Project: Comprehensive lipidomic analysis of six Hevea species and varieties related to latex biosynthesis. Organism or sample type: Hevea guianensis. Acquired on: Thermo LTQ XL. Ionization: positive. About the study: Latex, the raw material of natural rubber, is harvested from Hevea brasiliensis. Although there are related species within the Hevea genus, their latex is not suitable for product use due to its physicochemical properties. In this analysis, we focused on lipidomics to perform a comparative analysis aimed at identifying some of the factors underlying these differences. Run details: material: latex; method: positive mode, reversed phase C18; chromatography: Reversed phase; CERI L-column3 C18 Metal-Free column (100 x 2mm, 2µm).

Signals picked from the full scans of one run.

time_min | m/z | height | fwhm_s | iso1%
24.62 | 498.2 | 2.2e3 | 17 | -
24.69 | 355.3 | 2.3e3 | 74 | -
24.76 | 532.3 | 5.0e3 | 66 | -
24.76 | 728.7 | 4.3e3 | 78 | -
24.97 | 1491.5 | 5.0e3 | 17 | -
24.97 | 975.3 | 3.5e3 | 123 | -
24.97 | 905.2 | 3.0e3 | 107 | -
25.04 | 1242.4 | 5.3e3 | 16 | -
25.11 | 1118.4 | 4.6e3 | 16 | 108
25.11 | 1083.8 | 3.6e3 | 16 | -
25.17 | 597.3 | 3.6e3 | 148 | -
25.17 | 713.2 | 2.9e3 | 62 | -
25.24 | 413.3 | 4.1e3 | 49 | -
25.24 | 993.4 | 2.7e3 | 25 | -
25.24 | 315.3 | 2.4e3 | 74 | -
25.31 | 892.8 | 4.2e3 | 21 | -
25.31 | 504.1 | 2.5e3 | 74 | -
25.38 | 793.2 | 4.0e3 | 37 | -
25.45 | 814.2 | 4.7e3 | 131 | -
25.45 | 700.6 | 3.7e3 | 33 | -
25.45 | 498.2 | 3.1e3 | 25 | -
25.45 | 231.2 | 2.9e3 | 53 | -
25.52 | 359.0 | 5.4e3 | 212 | -
25.52 | 209.1 | 4.3e3 | 37 | -
25.52 | 349.2 | 4.3e3 | 25 | -
25.52 | 225.0 | 2.6e3 | 25 | -
25.52 | 430.1 | 2.3e3 | 25 | -
25.58 | 763.3 | 4.1e3 | 151 | -
25.65 | 532.4 | 4.6e3 | 94 | -
25.65 | 297.1 | 3.5e3 | 41 | -
25.72 | 793.2 | 4.3e3 | 37 | -
25.72 | 809.2 | 3.4e3 | 128 | -
25.79 | 680.6 | 4.4e3 | 29 | -
25.79 | 469.4 | 3.6e3 | 29 | -
25.86 | 1025.3 | 3.1e3 | 57 | -
25.86 | 783.4 | 2.5e3 | 25 | -
25.99 | 737.2 | 5.2e3 | 152 | -
25.99 | 1260.6 | 5.0e3 | 152 | -
25.99 | 746.4 | 4.5e3 | 57 | -
25.99 | 836.3 | 4.2e3 | 123 | -
26.13 | 895.8 | 5.2e3 | 21 | -
26.27 | 875.8 | 3.6e3 | 33 | -
26.33 | 385.3 | 4.6e3 | 20 | -
26.33 | 205.1 | 3.6e3 | 29 | -
26.67 | 829.2 | 4.6e3 | 41 | -
26.74 | 790.4 | 5.2e3 | 29 | -
26.88 | 731.7 | 3.3e3 | 33 | -
27.01 | 639.2 | 5.2e3 | 122 | -
27.01 | 846.8 | 5.0e3 | 20 | -
27.01 | 927.8 | 4.9e3 | 24 | -
27.01 | 687.2 | 4.7e3 | 57 | -
27.01 | 1005.3 | 4.7e3 | 45 | -
27.01 | 575.5 | 3.1e3 | 45 | -
27.08 | 293.3 | 4.2e3 | 20 | -
27.08 | 905.2 | 3.2e3 | 33 | -
27.15 | 1096.3 | 3.1e3 | 41 | -
27.22 | 790.3 | 5.0e3 | 198 | -
27.22 | 537.5 | 3.9e3 | 32 | -
27.35 | 649.5 | 5.2e3 | 45 | -
27.48 | 313.3 | 4.2e3 | 32 | -
27.48 | 281.1 | 3.5e3 | 32 | -
27.48 | 287.3 | 3.4e3 | 32 | -
27.55 | 215.2 | 5.1e3 | 16 | -
27.55 | 737.2 | 3.9e3 | 122 | -
27.55 | 1025.3 | 3.8e3 | 32 | -
27.55 | 201.2 | 2.7e3 | 36 | -
27.75 | 865.8 | 4.1e3 | 24 | -
27.89 | 219.2 | 5.1e3 | 114 | -
28.03 | 1492.2 | 5.1e3 | 16 | -
28.16 | 929.3 | 4.2e3 | 69 | -
28.16 | 892.8 | 3.5e3 | 41 | -
28.23 | 415.3 | 4.1e3 | 20 | -
28.50 | 225.0 | 2.6e3 | 36 | -
28.63 | 327.3 | 5.3e3 | 149 | -
28.63 | 295.1 | 5.3e3 | 68 | -
28.63 | 297.1 | 5.3e3 | 40 | -
28.63 | 1048.4 | 5.1e3 | 61 | -
28.70 | 283.3 | 4.2e3 | 45 | -
28.70 | 1002.3 | 4.0e3 | 16 | -
28.77 | 993.4 | 5.1e3 | 93 | -
28.83 | 532.4 | 5.4e3 | 150 | -
28.90 | 401.1 | 5.1e3 | 183 | -
28.90 | 824.8 | 4.2e3 | 28 | -
29.24 | 519.1 | 5.1e3 | 437 | -
29.44 | 431.3 | 5.1e3 | 77 | -
29.44 | 911.1 | 3.0e3 | 44 | -
29.51 | 1012.5 | 5.3e3 | 105 | -
29.57 | 1303.2 | 3.3e3 | 56 | -
29.64 | 219.2 | 5.3e3 | 100 | -
29.64 | 929.3 | 3.0e3 | 32 | -
29.77 | 596.2 | 4.9e3 | 215 | -
29.84 | 1146.6 | 4.3e3 | 184 | -
29.91 | 281.1 | 5.1e3 | 73 | -
29.91 | 597.3 | 3.6e3 | 44 | -
30.05 | 1002.3 | 3.1e3 | 49 | -
30.11 | 1012.5 | 4.3e3 | 61 | -
30.18 | 702.7 | 4.7e3 | 45 | -
30.25 | 297.1 | 4.4e3 | 73 | -
30.31 | 993.4 | 4.0e3 | 49 | -
30.38 | 597.3 | 3.8e3 | 67 | -
30.38 | 976.3 | 3.1e3 | 35 | -
30.45 | 498.2 | 3.8e3 | 51 | -
30.52 | 596.2 | 4.5e3 | 30 | -
30.52 | 281.1 | 4.4e3 | 42 | -
30.58 | 503.1 | 4.2e3 | 50 | -
30.65 | 639.2 | 4.3e3 | 77 | -
30.65 | 221.1 | 4.0e3 | 40 | -
30.72 | 225.0 | 2.5e3 | 17 | -
30.79 | 763.3 | 4.7e3 | 82 | -
30.86 | 814.2 | 3.7e3 | 20 | -
30.93 | 906.2 | 3.6e3 | 21 | -
30.97 | 209.1 | 3.9e3 | 20 | -
30.97 | 345.1 | 2.3e3 | 11 | -
31.00 | 790.4 | 5.3e3 | 35 | -
31.01 | 413.3 | 5.0e3 | 11 | -
31.01 | 721.6 | 3.9e3 | 25 | -
31.04 | 768.3 | 2.9e3 | 21 | -
31.07 | 783.3 | 2.8e3 | 3 | -
31.08 | 226.9 | 4.6e3 | 5 | -
31.15 | 767.3 | 5.3e3 | 19 | -
31.15 | 791.4 | 2.8e3 | 23 | -
31.18 | 408.8 | 4.1e3 | 10 | -
31.21 | 415.1 | 3.8e3 | 77 | -
31.22 | 219.2 | 3.7e3 | 15 | -
31.23 | 513.8 | 5.1e3 | 9 | -
31.28 | 221.1 | 2.6e3 | 9 | -
31.29 | 497.2 | 5.0e3 | 16 | -
31.29 | 281.1 | 4.9e3 | 4 | -
31.31 | 331.2 | 3.2e3 | 7 | -
31.31 | 520.2 | 3.2e3 | 6 | -
31.31 | 371.1 | 2.4e3 | 9 | -
31.33 | 221.1 | 2.7e3 | 6 | -
31.34 | 363.8 | 2.5e3 | 5 | -
31.36 | 401.1 | 5.2e3 | 70 | -
31.36 | 790.4 | 4.2e3 | 18 | -
31.36 | 664.5 | 3.3e3 | 3 | -
31.42 | 503.1 | 3.3e3 | 14 | -
31.42 | 883.3 | 2.9e3 | 6 | -
31.44 | 281.1 | 3.8e3 | 11 | -
31.50 | 423.8 | 5.3e3 | 9 | -
31.50 | 330.8 | 5.2e3 | 31 | -
31.50 | 527.9 | 4.2e3 | 11 | -
31.50 | 378.9 | 3.5e3 | 14 | -
31.55 | 221.1 | 2.3e3 | 19 | -
31.60 | 497.2 | 3.4e3 | 9 | -
31.63 | 203.2 | 2.1e3 | 18 | -
31.67 | 227.0 | 3.7e3 | 8 | -
31.69 | 341.1 | 5.2e3 | 6 | -
31.70 | 790.4 | 2.5e3 | 8 | -
31.73 | 341.1 | 2.8e3 | 4 | -
31.77 | 223.1 | 3.9e3 | 12 | -
31.81 | 791.3 | 2.1e3 | 8 | -
31.82 | 299.1 | 5.0e3 | 29 | -
31.85 | 281.1 | 4.4e3 | 24 | -
31.88 | 359.0 | 4.1e3 | 15 | -
31.92 | 221.1 | 3.2e3 | 31 | -
31.92 | 401.1 | 2.6e3 | 13 | -
32.03 | 359.0 | 2.9e3 | 4 | -
32.05 | 219.2 | 2.5e3 | 14 | -
32.08 | 223.0 | 2.6e3 | 16 | -
32.14 | 341.1 | 4.5e3 | 6 | -
32.14 | 359.0 | 4.2e3 | 60 | -
32.14 | 1163.7 | 2.0e3 | 3 | -
32.15 | 503.1 | 2.6e3 | 20 | -
32.15 | 401.1 | 2.2e3 | 6 | -
32.21 | 341.1 | 3.6e3 | 6 | -
32.22 | 1146.6 | 2.6e3 | 10 | -
32.28 | 221.0 | 3.2e3 | 11 | -
32.29 | 281.1 | 3.2e3 | 56 | -
32.33 | 1306.9 | 1.8e3 | 6 | -
32.36 | 401.1 | 2.9e3 | 13 | -
32.41 | 209.1 | 1.4e3 | 9 | -
32.43 | 221.1 | 2.3e3 | 11 | -
32.44 | 288.9 | 3.9e3 | 31 | -
32.48 | 219.2 | 2.5e3 | 22 | -
32.53 | 282.9 | 2.6e3 | 6 | -
32.56 | 503.1 | 3.4e3 | 48 | -
32.58 | 281.2 | 3.3e3 | 7 | -
32.58 | 221.0 | 2.7e3 | 6 | -
32.63 | 341.1 | 3.3e3 | 4 | -
32.65 | 221.0 | 3.1e3 | 15 | -
32.71 | 221.1 | 3.5e3 | 13 | -
32.72 | 281.1 | 3.2e3 | 34 | -
32.74 | 282.9 | 3.3e3 | 21 | -
32.80 | 429.1 | 4.0e3 | 27 | -
32.81 | 415.0 | 5.4e3 | 44 | -
32.85 | 350.9 | 2.9e3 | 17 | -
32.86 | 341.1 | 3.6e3 | 6 | -
32.91 | 341.1 | 4.5e3 | 6 | -
33.12 | 341.1 | 3.8e3 | 17 | -
33.12 | 350.9 | 3.3e3 | 22 | -
33.13 | 429.1 | 4.4e3 | 22 | -
33.14 | 503.1 | 2.8e3 | 22 | -
33.14 | 1303.2 | 2.0e3 | 8 | -
33.15 | 281.1 | 3.4e3 | 17 | -
33.17 | 221.1 | 3.6e3 | 10 | -
33.21 | 221.1 | 3.8e3 | 6 | -
33.28 | 359.0 | 3.8e3 | 24 | -
33.30 | 282.9 | 3.1e3 | 37 | -
33.44 | 223.3 | 1.9e3 | 8 | -
33.50 | 350.9 | 2.9e3 | 10 | -
33.51 | 341.1 | 3.2e3 | 3 | -
33.57 | 255.9 | 3.9e3 | 33 | -
33.59 | 1129.9 | 5.0e3 | 12 | -
33.61 | 341.1 | 4.3e3 | 17 | -
33.64 | 281.1 | 4.4e3 | 9 | -
33.64 | 221.1 | 2.8e3 | 6 | -
33.67 | 503.1 | 2.5e3 | 11 | -
33.76 | 359.0 | 4.1e3 | 49 | -
33.77 | 221.1 | 3.8e3 | 18 | -
33.78 | 1146.6 | 3.1e3 | 46 | -
33.80 | 207.2 | 1.3e3 | 5 | -
33.90 | 415.0 | 4.9e3 | 8 | -
33.92 | 299.1 | 4.2e3 | 19 | -
34.02 | 219.2 | 1.8e3 | 7 | -
34.16 | 1303.2 | 1.9e3 | 8 | -
34.20 | 256.0 | 2.5e3 | 7 | -
34.20 | 1163.7 | 1.9e3 | 5 | -
34.20 | 348.2 | 1.3e3 | 6 | -
34.29 | 341.1 | 3.5e3 | 7 | -
34.29 | 255.4 | 1.5e3 | 5 | -
34.33 | 221.1 | 2.6e3 | 4 | -
34.36 | 503.1 | 3.2e3 | 36 | -
34.44 | 341.1 | 3.3e3 | 8 | -
34.47 | 355.1 | 4.9e3 | 10 | -
34.50 | 429.1 | 4.3e3 | 31 | -
34.52 | 359.0 | 2.7e3 | 6 | -
34.59 | 341.1 | 3.2e3 | 6 | -
34.66 | 341.1 | 2.4e3 | 4 | -
34.69 | 221.1 | 3.9e3 | 28 | -
34.71 | 359.0 | 3.6e3 | 9 | -
34.76 | 219.1 | 2.1e3 | 8 | -
34.79 | 223.1 | 2.1e3 | 13 | -
34.89 | 219.2 | 1.7e3 | 7 | -
